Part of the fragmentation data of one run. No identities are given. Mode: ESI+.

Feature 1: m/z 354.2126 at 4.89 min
- big peaks (> 20 %): 336.2189 / 337.2159 / 103.0440
- mid-size peaks (5–20 %): 175.0935 / 155.0727 / 295.1431 / 319.2135 / 280.1996 / 307.2110 / 236.1678

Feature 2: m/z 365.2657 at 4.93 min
- big peaks (> 20 %): 347.1925 / 307.1994 / 348.1943 / 305.1802 / 269.1471 / 329.3289
- mid-size peaks (5–20 %): 338.4117 / 330.2163 / 289.1326 / 287.2486

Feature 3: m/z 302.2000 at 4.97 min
- big peaks (> 20 %): 285.1470 / 267.1326
- mid-size peaks (5–20 %): 239.2352 / 284.2343 / 257.1922 / 256.1859 / 139.0981 / 241.1955 / 141.1496 / 274.1725

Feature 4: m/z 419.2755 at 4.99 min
- big peaks (> 20 %): 345.2393 / 255.0739 / 271.0794 / 401.2258 / 213.1110 / 269.1497 / 313.1108 / 195.1092 / 287.1759 / 105.0243

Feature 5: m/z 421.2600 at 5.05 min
- big peaks (> 20 %): 403.2376 / 404.2922 / 376.2725 / 361.2019
- mid-size peaks (5–20 %): 363.3396 / 347.1583 / 358.3687 / 345.2979 / 267.3224 / 273.1441

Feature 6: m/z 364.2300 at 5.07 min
- big peaks (> 20 %): 346.2392 / 347.2232 / 113.0239 / 329.2347 / 290.0940 / 301.1926 / 97.0804 / 123.0894 / 99.0721 / 319.2827

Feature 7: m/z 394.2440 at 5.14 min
- big peaks (> 20 %): 377.2227 / 376.1914
- mid-size peaks (5–20 %): 209.0997 / 331.2469 / 123.0580 / 99.0888
- small peaks (≤ 5 %): 359.2115 / 125.0441 / 100.9568 / 111.0092

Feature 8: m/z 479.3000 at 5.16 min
- big peaks (> 20 %): 461.3183 / 403.3712 / 421.3357 / 419.2582 / 462.2930 / 359.2894
- mid-size peaks (5–20 %): 443.3434 / 385.3163 / 366.4384 / 360.2684

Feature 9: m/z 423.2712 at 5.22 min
- big peaks (> 20 %): 140.1428 / 123.0801 / 335.1845 / 365.1911 / 215.1284 / 123.1171 / 177.0869 / 121.1003 / 153.0435 / 368.6523

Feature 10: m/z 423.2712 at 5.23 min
- big peaks (> 20 %): 347.2676 / 365.1980 / 405.3347
- mid-size peaks (5–20 %): 329.2622 / 215.1489 / 406.2241 / 349.2530 / 213.1048 / 363.3015 / 335.2120

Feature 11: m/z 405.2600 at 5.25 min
- big peaks (> 20 %): 387.2833 / 347.1656 / 388.3279 / 331.2842
- mid-size peaks (5–20 %): 386.3221 / 271.2259 / 330.2831 / 361.2087 / 315.2407 / 197.2207

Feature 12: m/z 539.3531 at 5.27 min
- big peaks (> 20 %): 463.2442 / 215.0517 / 445.2274 / 522.1973 / 481.2769 / 181.0732 / 521.4247 / 123.0213
- mid-size peaks (5–20 %): 506.2359 / 427.2315

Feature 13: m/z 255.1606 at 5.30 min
- big peaks (> 20 %): 237.2214 / 195.1855
- mid-size peaks (5–20 %): 219.1528 / 123.1435 / 209.0873 / 197.1156 / 138.1293 / 137.0947
- small peaks (≤ 5 %): 167.1082 / 222.2416

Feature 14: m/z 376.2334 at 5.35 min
- big peaks (> 20 %): 123.1167 / 116.1070 / 140.1421 / 213.1064 / 106.8879 / 320.9018 / 302.1971 / 230.1196 / 134.1361 / 272.1892

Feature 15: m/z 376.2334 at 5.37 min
- big peaks (> 20 %): 359.2221 / 360.2574
- mid-size peaks (5–20 %): 342.2400 / 317.0986 / 302.2215 / 213.1698 / 319.3178 / 345.1560 / 358.3638 / 303.1222

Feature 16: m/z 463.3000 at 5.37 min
- big peaks (> 20 %): 181.0233 / 305.0989 / 171.1489
- mid-size peaks (5–20 %): 172.1526 / 100.1120 / 123.0411 / 255.1216 / 197.0781 / 137.0562 / 269.1352

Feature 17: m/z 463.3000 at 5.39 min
- big peaks (> 20 %): 446.1875 / 445.3808 / 305.1694 / 463.2942 / 327.1175 / 389.3133 / 171.2113 / 343.1824 / 369.2615
- mid-size peaks (5–20 %): 403.1563

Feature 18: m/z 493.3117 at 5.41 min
- big peaks (> 20 %): 475.2137 / 435.2344 / 419.2977 / 380.3027 / 433.3565 / 417.2469 / 285.2464
- mid-size peaks (5–20 %): 461.2518 / 457.4141 / 401.3912

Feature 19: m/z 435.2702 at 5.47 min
- big peaks (> 20 %): 417.1865 / 418.2901 / 399.3611 / 375.2684 / 377.2358 / 323.0523
- mid-size peaks (5–20 %): 329.1792 / 361.2511 / 400.3519 / 325.0974

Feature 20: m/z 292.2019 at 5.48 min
- big peaks (> 20 %): 209.1157 / 274.1791 / 275.1683
- mid-size peaks (5–20 %): 273.1896 / 257.1616 / 113.0486 / 218.1865 / 115.0665 / 236.1337 / 232.1577

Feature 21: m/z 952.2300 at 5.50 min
- big peaks (> 20 %): 935.3092 / 769.2756 / 917.3004 / 934.6764 / 577.1583
- mid-size peaks (5–20 %): 385.1408 / 192.9467 / 933.5331
- small peaks (≤ 5 %): 770.3572 / 725.3917

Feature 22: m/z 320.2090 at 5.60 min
- big peaks (> 20 %): 303.1926 / 302.2533 / 285.1282
- mid-size peaks (5–20 %): 227.1127 / 195.1099 / 99.0380 / 113.0918 / 246.1899 / 125.1500 / 237.0963

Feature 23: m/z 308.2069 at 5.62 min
- big peaks (> 20 %): 290.1506 / 291.0550
- mid-size peaks (5–20 %): 248.1978 / 273.1432 / 164.1250 / 207.1077 / 280.8755 / 272.2571 / 180.1424 / 235.1702

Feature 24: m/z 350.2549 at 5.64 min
- big peaks (> 20 %): 292.2365 / 332.2270 / 333.2034
- mid-size peaks (5–20 %): 287.2417 / 315.2071 / 299.3123 / 322.3304 / 115.1005 / 97.1166 / 262.1712

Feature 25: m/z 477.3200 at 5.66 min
- big peaks (> 20 %): 459.2646 / 460.3597 / 403.2439 / 419.3137 / 401.2776 / 477.3148 / 383.1718 / 311.2181 / 271.2017 / 385.2940

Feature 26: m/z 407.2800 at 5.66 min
- big peaks (> 20 %): 116.1069 / 292.2016
- mid-size peaks (5–20 %): 140.1433 / 304.1650 / 322.1751 / 305.1690 / 320.1967 / 323.1793
- small peaks (≤ 5 %): 220.1078 / 123.1170

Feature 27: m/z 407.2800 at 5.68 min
- big peaks (> 20 %): 292.2127 / 389.3033 / 88.0820 / 304.2230 / 305.2225 / 116.0724 / 320.2716
- mid-size peaks (5–20 %): 390.3192 / 349.2703 / 347.2996

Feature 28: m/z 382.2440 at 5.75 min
- big peaks (> 20 %): 364.2524 / 365.2429 / 347.2400 / 119.0747
- mid-size peaks (5–20 %): 346.2661 / 323.1844 / 322.2616 / 336.3151 / 350.3807 / 324.3366

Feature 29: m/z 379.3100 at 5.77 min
- big peaks (> 20 %): 334.2357 / 88.1169
- mid-size peaks (5–20 %): 292.2380 / 361.2228
- small peaks (≤ 5 %): 320.1684 / 335.1955 / 362.2454

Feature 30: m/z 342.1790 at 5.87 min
- big peaks (> 20 %): 325.2270 / 324.2239 / 307.2451
- mid-size peaks (5–20 %): 297.2487 / 279.2303 / 308.2129 / 258.1432 / 282.1276 / 254.1588 / 138.0948

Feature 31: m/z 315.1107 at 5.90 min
- big peaks (> 20 %): 255.1021 / 297.0905 / 241.1939 / 195.0938 / 167.0730 / 137.0807 / 183.1087
- mid-size peaks (5–20 %): 197.2057 / 298.1168 / 123.1000

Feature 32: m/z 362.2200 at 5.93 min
- big peaks (> 20 %): 345.2128 / 344.2066 / 327.1867 / 99.0306
- mid-size peaks (5–20 %): 113.0244 / 97.0317 / 157.1154 / 123.1051 / 111.0975 / 115.0464

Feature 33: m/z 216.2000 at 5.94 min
- big peaks (> 20 %): 198.1882 / 199.1328
- mid-size peaks (5–20 %): 181.1343 / 188.0999 / 189.0520
- small peaks (≤ 5 %): 170.1687 / 163.1548

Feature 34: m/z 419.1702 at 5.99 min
- big peaks (> 20 %): 320.2580 / 401.2471 / 374.2582 / 402.3187 / 100.1194 / 292.3143
- mid-size peaks (5–20 %): 361.2978 / 373.3674 / 327.2506 / 345.2325

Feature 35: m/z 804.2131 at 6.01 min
- big peaks (> 20 %): 769.2227 / 787.1067
- mid-size peaks (5–20 %): 619.5776
- small peaks (≤ 5 %): 744.5281 / 577.3548 / 728.4680 / 621.2620 / 787.7443

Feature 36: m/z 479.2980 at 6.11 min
- big peaks (> 20 %): 142.1225 / 160.1330
- mid-size peaks (5–20 %): 128.1069 / 102.1278 / 146.1173 / 392.2736 / 292.2018
- small peaks (≤ 5 %): 123.1169 / 100.1121 / 140.1434

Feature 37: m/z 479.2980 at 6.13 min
- big peaks (> 20 %): 461.2722 / 160.0773 / 392.3044 / 142.0398 / 391.2975
- mid-size peaks (5–20 %): 320.2033 / 421.2899 / 403.2195 / 334.2494 / 462.3190

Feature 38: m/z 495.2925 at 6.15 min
- big peaks (> 20 %): 477.2720 / 437.3521 / 160.0495 / 336.2925 / 435.1656
- mid-size peaks (5–20 %): 419.2758 / 365.2809 / 176.1219 / 142.1578 / 408.3988

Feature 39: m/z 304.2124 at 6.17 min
- big peaks (> 20 %): 287.2451 / 211.1639 / 286.2110 / 269.1953 / 251.2521
- mid-size peaks (5–20 %): 127.0903 / 99.1059 / 185.1121 / 171.1241 / 159.1694

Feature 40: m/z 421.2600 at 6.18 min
- big peaks (> 20 %): 376.2616 / 334.1959 / 88.1143 / 102.0718 / 403.2469
- mid-size peaks (5–20 %): 404.1592 / 421.2619 / 386.3774 / 320.1819 / 361.1605

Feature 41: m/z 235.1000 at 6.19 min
- big peaks (> 20 %): 217.0856 / 119.0491
- mid-size peaks (5–20 %): 235.0961 / 189.0909 / 217.1233 / 161.0596 / 149.0596 / 121.0647
- small peaks (≤ 5 %): 217.1586 / 189.1282

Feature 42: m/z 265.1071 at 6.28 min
- big peaks (> 20 %): 247.1407 / 128.9658 / 119.0288 / 219.1013
- mid-size peaks (5–20 %): 229.1053 / 205.0822 / 207.1524 / 148.9820 / 137.0519 / 237.1968

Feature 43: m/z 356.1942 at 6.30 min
- big peaks (> 20 %): 339.2190 / 338.2296 / 299.2568
- mid-size peaks (5–20 %): 243.0419 / 321.3309 / 300.2313 / 296.2636 / 258.2153 / 311.2331 / 337.2486

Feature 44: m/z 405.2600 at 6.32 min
- big peaks (> 20 %): 387.2090 / 388.2301 / 345.1509
- mid-size peaks (5–20 %): 360.2289 / 370.2172 / 359.0931 / 348.2831 / 369.3413 / 374.2505 / 347.2532

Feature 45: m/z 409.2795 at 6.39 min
- big peaks (> 20 %): 392.2781 / 292.1986 / 293.2094
- mid-size peaks (5–20 %): 333.2542 / 332.2263 / 361.2520 / 391.3226
- small peaks (≤ 5 %): 360.2343 / 336.2442 / 393.0861

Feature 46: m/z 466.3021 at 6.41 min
- big peaks (> 20 %): 449.2968 / 448.3233 / 419.3040 / 408.2552 / 392.3098
- mid-size peaks (5–20 %): 447.4589 / 393.3329 / 364.3620 / 174.1777 / 406.2851

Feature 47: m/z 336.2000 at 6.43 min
- big peaks (> 20 %): 318.1804 / 252.1374
- mid-size peaks (5–20 %): 308.1996 / 319.1279
- small peaks (≤ 5 %): 285.2011

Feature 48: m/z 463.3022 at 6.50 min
- big peaks (> 20 %): 446.1927 / 305.0907 / 445.3373 / 405.3147 / 376.3733 / 327.0780 / 387.2786 / 369.2780 / 348.2487 / 444.5244

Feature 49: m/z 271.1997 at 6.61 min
- big peaks (> 20 %): 254.1551 / 253.1637 / 225.1804
- mid-size peaks (5–20 %): 235.1754 / 197.1021 / 136.9872 / 183.1100 / 211.1578 / 243.2700 / 229.1404

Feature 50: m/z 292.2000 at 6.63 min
- big peaks (> 20 %): 274.2454 / 209.2461 / 275.2157
- mid-size peaks (5–20 %): 246.2834 / 218.2538 / 234.2096 / 219.2289 / 232.1602 / 273.2115 / 208.1842

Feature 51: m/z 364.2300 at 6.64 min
- big peaks (> 20 %): 346.2616 / 88.0819 / 292.1642
- mid-size peaks (5–20 %): 280.1520 / 347.1826 / 329.1783
- small peaks (≤ 5 %): 99.0854 / 277.2626 / 125.1683 / 318.2883

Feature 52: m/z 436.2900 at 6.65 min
- big peaks (> 20 %): 373.2312 / 100.1120 / 292.2016 / 142.1226
- mid-size peaks (5–20 %): 99.0437 / 160.1331 / 113.0595 / 372.2267 / 97.0648 / 304.1994

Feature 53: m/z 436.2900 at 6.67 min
- big peaks (> 20 %): 418.3116 / 373.2583 / 419.3173
- mid-size peaks (5–20 %): 378.2621 / 391.3723 / 337.2908 / 401.3273 / 277.3194 / 390.3517 / 113.1071

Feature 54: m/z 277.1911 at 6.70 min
- big peaks (> 20 %): 259.2039 / 205.0493
- mid-size peaks (5–20 %): 221.1871 / 231.0850 / 235.1792 / 203.1480 / 149.1706 / 219.1372 / 249.2961 / 217.2209

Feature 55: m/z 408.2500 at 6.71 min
- big peaks (> 20 %): 292.2209 / 332.3123
- mid-size peaks (5–20 %): 360.2853 / 292.8639 / 361.2790
- small peaks (≤ 5 %): 390.2972 / 391.2531

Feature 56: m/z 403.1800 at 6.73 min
- big peaks (> 20 %): 385.2231 / 267.1155
- mid-size peaks (5–20 %): 266.1171 / 265.1302 / 386.2877 / 283.1193 / 329.2993 / 384.3701 / 121.0744 / 271.0998

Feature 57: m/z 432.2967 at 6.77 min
- big peaks (> 20 %): 387.2037 / 415.2197 / 414.2466
- mid-size peaks (5–20 %): 156.1405 / 397.2945 / 372.2522 / 320.9672 / 358.2932 / 369.2791 / 374.2921

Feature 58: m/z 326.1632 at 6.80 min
- big peaks (> 20 %): 308.2065 / 243.0562 / 309.1497 / 298.1893
- mid-size peaks (5–20 %): 219.1328 / 290.2130 / 291.2943 / 266.1265 / 252.1992 / 139.1451

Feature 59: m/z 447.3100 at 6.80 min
- big peaks (> 20 %): 181.0233 / 289.1042 / 100.1121 / 348.2280 / 171.1488
- mid-size peaks (5–20 %): 333.1922 / 402.2372 / 216.1230 / 376.2565 / 290.0938

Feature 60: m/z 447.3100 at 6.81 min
- big peaks (> 20 %): 348.2176 / 289.0970 / 389.2482 / 431.0845 / 429.3023
- mid-size peaks (5–20 %): 430.2367 / 333.2592 / 387.2045 / 402.2834 / 171.1739

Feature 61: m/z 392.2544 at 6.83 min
- big peaks (> 20 %): 348.2281 / 337.0237 / 293.2050
- mid-size peaks (5–20 %): 292.2018
- small peaks (≤ 5 %): 163.0152 / 239.0465 / 140.1431 / 151.0152 / 175.0146 / 320.2219

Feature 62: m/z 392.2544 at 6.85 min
- big peaks (> 20 %): 293.2191 / 348.2789 / 292.2336 / 337.0634
- mid-size peaks (5–20 %): 376.2930 / 375.2840 / 293.8547
- small peaks (≤ 5 %): 333.1510

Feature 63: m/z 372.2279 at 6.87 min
- big peaks (> 20 %): 288.1522 / 354.1892 / 355.1760
- mid-size peaks (5–20 %): 327.1761 / 289.1345
- small peaks (≤ 5 %): 270.1810 / 312.1781 / 337.1554 / 326.2445

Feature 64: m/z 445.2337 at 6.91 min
- big peaks (> 20 %): 429.1201 / 295.2007 / 427.2965 / 296.2003 / 329.2544
- mid-size peaks (5–20 %): 385.2636 / 398.4115 / 239.1541 / 195.1369 / 428.3751

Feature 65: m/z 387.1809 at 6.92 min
- big peaks (> 20 %): 105.0577 / 281.0546
- mid-size peaks (5–20 %): 263.0581 / 126.9975 / 265.1059 / 119.0130 / 233.0599
- small peaks (≤ 5 %): 369.2116 / 144.9758 / 245.0454

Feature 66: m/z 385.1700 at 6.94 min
- big peaks (> 20 %): 249.0560 / 367.1684
- mid-size peaks (5–20 %): 265.0844 / 118.9869 / 368.1767 / 231.0777
- small peaks (≤ 5 %): 385.1674 / 255.0596 / 325.1202 / 311.1335

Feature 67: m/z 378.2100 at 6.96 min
- big peaks (> 20 %): 102.0908 / 360.2550 / 361.2589 / 304.2013 / 301.2665
- mid-size peaks (5–20 %): 294.2527 / 343.2738 / 292.2804 / 111.1269 / 113.0060

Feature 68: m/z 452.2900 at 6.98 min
- big peaks (> 20 %): 434.3159 / 435.2961 / 394.2975 / 376.3365 / 349.2725 / 396.2807 / 392.2599 / 408.3660 / 388.3127
- mid-size peaks (5–20 %): 407.4098

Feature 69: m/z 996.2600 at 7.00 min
- big peaks (> 20 %): 961.4974
- mid-size peaks (5–20 %): 978.7532 / 577.2039 / 938.4980 / 911.4845 / 573.2558 / 656.2393 / 937.0798 / 564.7871 / 910.0647

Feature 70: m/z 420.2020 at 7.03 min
- big peaks (> 20 %): 403.1657 / 402.1072
- mid-size peaks (5–20 %): 283.0923 / 318.2501 / 292.2934 / 385.2414 / 392.2768 / 388.1807
- small peaks (≤ 5 %): 389.2640 / 317.2558

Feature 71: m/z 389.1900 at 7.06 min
- big peaks (> 20 %): 105.0483 / 333.1779 / 106.0328 / 283.0684 / 282.0644 / 371.2606
- mid-size peaks (5–20 %): 265.1002 / 126.9738 / 107.0174 / 264.1461

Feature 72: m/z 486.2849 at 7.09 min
- big peaks (> 20 %): 387.2040
- mid-size peaks (5–20 %): 210.1954 / 100.0722 / 281.1343 / 426.2886 / 469.3282 / 468.3342
- small peaks (≤ 5 %): 267.1166 / 369.2004 / 138.0451

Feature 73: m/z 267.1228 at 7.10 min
- big peaks (> 20 %): 249.1382 / 121.0528
- mid-size peaks (5–20 %): 146.9996 / 105.0376 / 119.0449 / 128.9955 / 231.2036 / 113.1177 / 131.0717 / 137.0461

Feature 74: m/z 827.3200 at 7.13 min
- big peaks (> 20 %): 409.2068 / 425.2873 / 543.3044 / 561.2714 / 782.5900 / 809.6941 / 740.4381 / 791.6394 / 441.3011
- mid-size peaks (5–20 %): 767.5469

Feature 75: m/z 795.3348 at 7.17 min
- big peaks (> 20 %): 409.2013 / 655.3929 / 737.6176
- mid-size peaks (5–20 %): 665.3495 / 757.3336 / 759.1066 / 703.3015 / 675.7333 / 777.6367 / 581.0677

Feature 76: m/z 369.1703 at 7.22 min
- big peaks (> 20 %): 105.0661
- mid-size peaks (5–20 %): 249.0953 / 233.1238 / 263.0896 / 351.3131
- small peaks (≤ 5 %): 119.0623 / 309.2224 / 185.0846 / 111.0176 / 203.0822

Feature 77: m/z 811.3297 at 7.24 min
- big peaks (> 20 %): 409.2159 / 425.2101 / 793.5933 / 713.7422 / 724.7197
- mid-size peaks (5–20 %): 753.3459 / 776.6224 / 208.0346 / 604.9391 / 626.6054

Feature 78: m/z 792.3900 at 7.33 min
- big peaks (> 20 %): 607.6960
- mid-size peaks (5–20 %): 606.6993 / 775.6572 / 774.4001 / 605.6490 / 760.4844
- small peaks (≤ 5 %): 672.2762 / 403.2242 / 734.1959 / 702.6512

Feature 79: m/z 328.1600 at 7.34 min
- big peaks (> 20 %): 310.1890 / 311.1904 / 245.0970 / 293.2430
- mid-size peaks (5–20 %): 252.1199 / 119.0075 / 283.2028 / 268.2028 / 292.2076 / 253.1787

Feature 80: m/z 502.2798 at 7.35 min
- big peaks (> 20 %): 116.1070
- mid-size peaks (5–20 %): 401.2646 / 118.0863 / 402.2683
- small peaks (≤ 5 %): 100.1122 / 361.2336 / 105.0701 / 140.1429 / 184.1692 / 124.1121

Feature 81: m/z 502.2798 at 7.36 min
- big peaks (> 20 %): 116.0466 / 401.2925
- mid-size peaks (5–20 %): 484.2268 / 485.3228 / 402.3149 / 442.1884 / 387.1878 / 443.1866
- small peaks (≤ 5 %): 444.2909 / 456.4384

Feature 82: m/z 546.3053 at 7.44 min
- big peaks (> 20 %): 160.0641 / 142.0994 / 426.2245 / 528.3788 / 529.4010
- mid-size peaks (5–20 %): 511.3656 / 510.3299 / 488.3949 / 387.2422 / 486.4485

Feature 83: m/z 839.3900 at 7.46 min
- big peaks (> 20 %): 781.6311 / 654.7069 / 821.4725 / 741.5958 / 752.6113 / 632.7504
- mid-size peaks (5–20 %): 661.5631 / 208.0234 / 554.8798 / 780.7751

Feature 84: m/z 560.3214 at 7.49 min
- big peaks (> 20 %): 174.0723 / 543.3242 / 542.1787 / 525.3397 / 156.2024 / 473.4326 / 500.2722 / 425.2551
- mid-size peaks (5–20 %): 524.2582 / 402.3038

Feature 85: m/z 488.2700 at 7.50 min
- big peaks (> 20 %): 470.3714 / 387.3135 / 389.2148 / 102.0912 / 471.2609 / 430.3888 / 388.2607 / 428.2981 / 453.2773
- mid-size peaks (5–20 %): 327.2977

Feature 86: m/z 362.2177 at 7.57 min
- big peaks (> 20 %): 345.2504 / 344.4134
- mid-size peaks (5–20 %): 113.0222 / 99.0640 / 97.0644 / 157.0450 / 343.4040 / 295.3249 / 279.2456 / 292.2823

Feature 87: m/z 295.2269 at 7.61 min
- big peaks (> 20 %): 277.2006 / 149.1187
- mid-size peaks (5–20 %): 211.0529 / 259.2079 / 238.1946
- small peaks (≤ 5 %): 278.2551 / 123.0542 / 249.2169 / 237.2220 / 267.2636

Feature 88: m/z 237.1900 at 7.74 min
- big peaks (> 20 %): 219.1655 / 195.0035
- mid-size peaks (5–20 %): 177.1273 / 179.1383 / 109.1084 / 191.2240 / 105.0287 / 149.0867
- small peaks (≤ 5 %): 119.0931 / 201.0844

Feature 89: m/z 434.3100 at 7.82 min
- big peaks (> 20 %): 376.2594 / 105.0699 / 106.0732 / 434.3116 / 121.0647
- mid-size peaks (5–20 %): 122.0681 / 107.0765 / 377.2620
- small peaks (≤ 5 %): 129.0546 / 147.0649

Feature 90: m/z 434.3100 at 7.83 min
- big peaks (> 20 %): 389.2044 / 376.2818 / 388.2053
- small peaks (≤ 5 %): 371.1943 / 416.2269 / 283.0548 / 377.3287 / 269.0660

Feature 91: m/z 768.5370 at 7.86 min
- big peaks (> 20 %): 393.2515 / 751.6266 / 750.7550 / 710.5803 / 627.7083 / 733.4042 / 409.2415 / 486.5497 / 725.3911 / 650.3547

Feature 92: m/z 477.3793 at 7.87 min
- big peaks (> 20 %): 102.1116 / 376.3269 / 377.3292
- mid-size peaks (5–20 %): 378.3061
- small peaks (≤ 5 %): 364.3215

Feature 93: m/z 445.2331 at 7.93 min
- big peaks (> 20 %): 429.0922 / 427.3793 / 435.8483 / 388.2808 / 387.3106
- mid-size peaks (5–20 %): 307.9582 / 404.2504 / 195.1840 / 330.2370 / 291.3574

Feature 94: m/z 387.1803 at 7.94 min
- big peaks (> 20 %): 105.0582 / 281.0709
- mid-size peaks (5–20 %): 126.9796 / 263.0961 / 265.1174 / 119.0386 / 233.1107
- small peaks (≤ 5 %): 145.0063 / 245.0661 / 97.0214

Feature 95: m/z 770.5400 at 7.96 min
- big peaks (> 20 %): 753.5236 / 752.2556 / 395.3061 / 570.2942 / 629.5676 / 571.3146 / 505.3279 / 599.3619 / 307.1707 / 512.5846

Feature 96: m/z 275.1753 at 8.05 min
- big peaks (> 20 %): 219.1030
- mid-size peaks (5–20 %): 257.1273 / 218.1640 / 217.1280 / 229.2708 / 247.1085
- small peaks (≤ 5 %): 191.2161 / 215.1527 / 258.1118 / 137.0845

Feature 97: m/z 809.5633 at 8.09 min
- big peaks (> 20 %): 434.2341 / 791.3242
- mid-size peaks (5–20 %): 416.3303 / 376.4323 / 782.3434 / 433.3282 / 624.9265 / 689.4398 / 377.1654 / 677.5665

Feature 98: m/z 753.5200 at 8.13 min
- big peaks (> 20 %): 377.2625 / 376.2589 / 378.2653
- mid-size peaks (5–20 %): 275.1700
- small peaks (≤ 5 %): 302.1739 / 106.8907 / 403.4077 / 741.4805 / 235.0481 / 710.3137

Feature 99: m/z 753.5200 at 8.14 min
- big peaks (> 20 %): 377.3129 / 378.2892 / 376.3302

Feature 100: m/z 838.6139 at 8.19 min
- big peaks (> 20 %): 751.6520 / 653.6295 / 820.4415 / 208.0388 / 778.5453
- mid-size peaks (5–20 %): 515.2987 / 740.8878 / 631.6732 / 753.5989 / 821.6074

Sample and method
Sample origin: Homo sapiens
Acquired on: LTQ Orbitrap Velos
Time: 36 h
Material: primary human airway epithelial cells
Treatment: mock infection
Method: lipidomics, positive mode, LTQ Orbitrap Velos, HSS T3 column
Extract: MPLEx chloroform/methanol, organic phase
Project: Primary human airway epithelial cells lipidome response to an icMERS coronavirus
MassIVE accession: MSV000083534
